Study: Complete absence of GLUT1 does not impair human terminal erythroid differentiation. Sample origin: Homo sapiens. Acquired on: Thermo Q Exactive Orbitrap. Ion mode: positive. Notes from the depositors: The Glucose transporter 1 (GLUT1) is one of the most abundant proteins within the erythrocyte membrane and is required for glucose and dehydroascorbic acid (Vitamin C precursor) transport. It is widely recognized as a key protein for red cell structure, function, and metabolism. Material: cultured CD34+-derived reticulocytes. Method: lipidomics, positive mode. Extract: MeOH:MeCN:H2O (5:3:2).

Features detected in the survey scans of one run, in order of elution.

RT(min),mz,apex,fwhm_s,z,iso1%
3.10,473.265,4.7e4,15,-,-
3.10,154.120,4.1e4,10,-,-
3.10,185.081,4.1e4,110,-,-
3.10,184.181,3.8e4,33,-,-
3.12,217.105,1.0e5,14,-,-
3.12,611.541,8.8e4,8,-,-
3.12,218.106,4.9e4,26,-,-
3.12,436.341,3.9e4,100,-,-
3.12,473.289,3.5e4,100,-,-
3.12,177.080,3.3e4,25,-,-
3.14,143.055,3.3e4,18,-,-
3.14,216.028,3.2e4,26,-,-
3.17,273.167,6.8e4,21,-,-
3.17,200.096,5.4e4,45,-,-
3.17,217.111,4.5e4,26,-,-
3.17,279.185,3.6e4,27,-,-
3.17,241.122,3.2e4,20,-,-
3.17,245.140,3.2e4,16,-,-
3.17,279.112,2.9e4,12,-,-
3.19,824.650,9.7e4,8,-,-
3.19,263.092,6.1e4,31,-,-
3.19,244.061,5.2e4,30,-,-
3.19,146.165,4.5e4,25,-,-
3.19,140.996,2.9e4,31,-,-
3.21,279.148,8.9e4,35,-,-
3.21,203.034,5.1e4,31,-,-
3.21,247.114,4.0e4,23,-,-
3.21,176.983,3.9e4,41,-,-
3.21,222.065,3.1e4,25,-,-
3.23,177.043,4.7e4,35,-,-
3.23,182.022,2.9e4,35,-,-
3.23,128.107,2.1e4,24,-,-
3.25,780.550,7.9e4,14,-,-
3.25,617.180,3.3e4,28,-,-
3.25,199.039,2.2e4,10,-,-
3.25,132.143,1.9e4,9,-,-
3.27,219.127,3.5e4,30,-,-
3.27,202.974,2.6e4,22,-,-
3.27,184.003,2.1e4,10,-,-
3.27,158.118,1.9e4,13,-,-
3.30,466.145,4.7e4,28,-,-
3.30,221.222,3.5e4,25,-,-
3.30,220.094,3.2e4,25,-,-
3.30,526.203,3.2e4,17,-,-
3.32,484.156,8.2e4,24,-,-
3.32,471.214,4.6e4,55,-,-
3.32,500.129,2.4e4,25,-,-
3.32,355.070,2.3e4,13,-,-
3.32,282.123,2.2e4,16,-,-
3.34,175.985,2.5e4,26,-,-
3.34,424.363,2.3e4,9,-,-
3.34,230.139,1.9e4,9,-,-
3.36,175.064,3.7e4,27,-,-
3.36,180.045,3.0e4,46,-,-
3.36,703.214,2.3e4,18,-,-
3.36,507.286,2.1e4,12,-,-
3.36,380.183,2.0e4,8,-,-
3.36,301.165,2.0e4,13,-,-
3.36,132.144,1.8e4,14,-,-
3.38,906.259,1.1e5,4,1,87
3.38,673.541,7.3e4,5,-,-
3.38,601.487,6.7e4,33,1,47
3.38,238.061,3.4e4,44,-,-
3.38,267.122,2.2e4,14,-,-
3.41,216.981,3.6e4,35,-,-
3.41,512.416,2.4e4,7,-,-
3.41,570.457,2.2e4,10,-,-
3.41,200.128,2.1e4,10,-,-
3.41,478.139,1.9e4,14,-,-
3.43,341.305,6.3e4,104,-,-
3.43,981.278,6.0e4,8,-,-
3.43,982.279,5.9e4,12,-,-
3.45,175.955,2.2e4,21,-,-
3.47,489.225,1.4e5,98,1,35
3.47,457.137,3.7e4,33,-,-
3.47,236.073,3.4e4,29,-,-
3.47,224.026,2.7e4,25,-,-
3.47,264.273,2.4e4,21,-,-
3.49,204.995,2.8e4,31,-,-
3.51,416.155,2.7e4,20,-,-
3.51,425.362,2.0e4,8,-,-
3.51,355.286,2.0e4,12,-,-
3.54,660.614,7.6e4,18,1,51
3.54,435.142,2.1e4,14,-,-
3.56,423.214,9.6e4,89,1,32
3.56,363.157,4.7e4,73,-,-
3.58,559.493,5.2e4,55,-,-
3.58,453.225,3.8e4,68,-,-
3.58,701.559,3.0e4,14,-,-
3.58,399.227,2.7e4,31,-,-
3.58,423.178,2.2e4,25,-,-
3.60,483.272,1.1e5,98,-,-
3.60,727.681,5.7e4,27,1,54
3.60,209.113,3.1e4,21,-,-
3.60,263.237,2.3e4,17,-,-
3.60,283.175,2.3e4,69,-,-
3.60,161.133,1.9e4,9,-,-
3.62,674.629,4.7e4,17,-,-
3.62,441.189,3.4e4,88,-,-
3.62,424.363,2.6e4,50,-,-
3.62,343.295,2.5e4,7,-,-
3.62,184.133,2.4e4,31,-,-
3.62,807.573,2.2e4,8,-,-
3.62,464.373,2.1e4,9,-,-
3.62,151.097,2.1e4,9,-,-
3.62,394.348,2.0e4,8,-,-
3.65,283.190,2.7e4,41,-,-
3.65,237.041,2.3e4,22,-,-
3.67,531.272,3.1e4,47,-,-
3.67,470.090,2.5e4,13,-,-
3.67,259.190,2.2e4,12,-,-
3.69,769.673,8.2e4,16,1,47
3.69,570.457,2.7e4,14,-,-
3.69,764.522,2.5e4,7,-,-
3.69,237.221,2.1e4,9,-,-
3.71,288.253,3.1e4,95,-,-
3.73,762.591,3.0e4,9,-,-
3.73,293.211,2.3e4,50,-,-
3.76,399.249,2.5e4,76,-,-
3.76,374.232,2.3e4,16,-,-
3.76,172.097,2.3e4,17,-,-
3.76,175.148,2.3e4,16,-,-
3.78,462.293,4.5e4,78,-,-
3.78,177.127,4.1e4,93,-,-
3.78,734.389,3.3e4,76,-,-
3.78,401.232,3.1e4,78,-,-
3.78,752.561,2.8e4,5,-,-
3.78,198.113,2.4e4,37,-,-
3.78,277.216,2.4e4,18,-,-
3.78,149.132,2.4e4,9,-,-
3.78,665.460,2.2e4,8,-,-
3.78,265.253,2.1e4,9,-,-
3.80,492.405,9.8e4,81,1,35
3.80,184.170,8.7e4,94,-,-
3.80,170.173,8.7e4,86,-,-
3.80,227.128,7.3e4,95,-,-
3.80,366.373,5.4e4,102,-,-
3.80,141.091,5.2e4,93,-,-
3.80,415.211,4.1e4,82,-,-
3.80,765.577,3.4e4,47,-,-
3.80,249.149,2.9e4,34,-,-
3.80,151.097,2.8e4,60,-,-
3.80,498.249,2.7e4,16,-,-
3.80,281.138,2.7e4,77,-,-
3.80,512.416,2.5e4,13,-,-
3.80,267.123,2.4e4,14,-,-
3.80,268.154,2.1e4,8,-,-
3.82,235.133,3.0e4,55,-,-
3.82,383.221,2.6e4,48,-,-
3.84,202.969,5.5e4,72,-,-
3.84,186.994,5.4e4,35,-,-
3.84,223.097,3.8e4,99,-,-
3.84,151.112,3.6e4,93,-,-
3.84,163.148,2.6e4,87,-,-
3.84,210.149,2.6e4,67,-,-
3.84,244.154,2.5e4,8,-,-
3.84,294.206,2.2e4,13,-,-
3.86,284.972,1.4e5,72,-,-
3.86,135.084,5.7e4,99,-,-
3.86,336.201,4.5e4,82,-,-
3.86,448.978,4.0e4,82,-,-
3.86,702.400,3.7e4,82,-,-
3.86,136.940,3.6e4,56,-,-
3.86,530.982,3.2e4,46,-,-
3.86,218.943,3.2e4,29,-,-
3.86,233.154,3.1e4,73,-,-
3.86,464.952,3.0e4,46,-,-
3.89,300.946,5.3e4,78,-,-
3.89,192.074,5.0e4,104,-,-
3.89,195.102,4.6e4,91,-,-
3.89,219.174,2.7e4,90,-,-
3.89,342.178,2.5e4,16,-,-
3.89,164.107,2.2e4,8,-,-
3.91,479.392,9.0e4,104,-,-
3.91,660.353,8.5e4,80,1,42
3.91,173.096,8.3e4,85,-,-
3.91,486.276,7.2e4,80,-,-
3.91,229.143,5.8e4,102,-,-
3.91,197.117,5.4e4,109,-,-
3.91,215.128,5.3e4,93,-,-
3.91,136.112,5.0e4,94,-,-
3.91,241.143,4.1e4,90,-,-
3.91,363.253,3.9e4,102,-,-
3.91,219.138,3.5e4,93,-,-
3.91,169.122,3.5e4,102,-,-
3.91,299.149,3.3e4,69,-,-
3.91,205.122,3.0e4,73,-,-
3.91,414.185,2.9e4,40,-,-
3.91,302.196,2.8e4,76,-,-
3.91,263.237,2.6e4,25,-,-
3.91,263.164,2.5e4,24,-,-
3.91,325.164,2.4e4,27,-,-
3.91,211.169,2.3e4,52,-,-
3.91,401.159,2.3e4,10,-,-
3.91,300.181,2.2e4,7,-,-
3.91,178.123,2.1e4,14,-,-
3.93,527.319,1.1e5,82,-,-
3.93,412.188,7.9e4,73,-,-
3.93,211.133,7.1e4,94,-,-
3.93,357.279,6.0e4,78,-,-
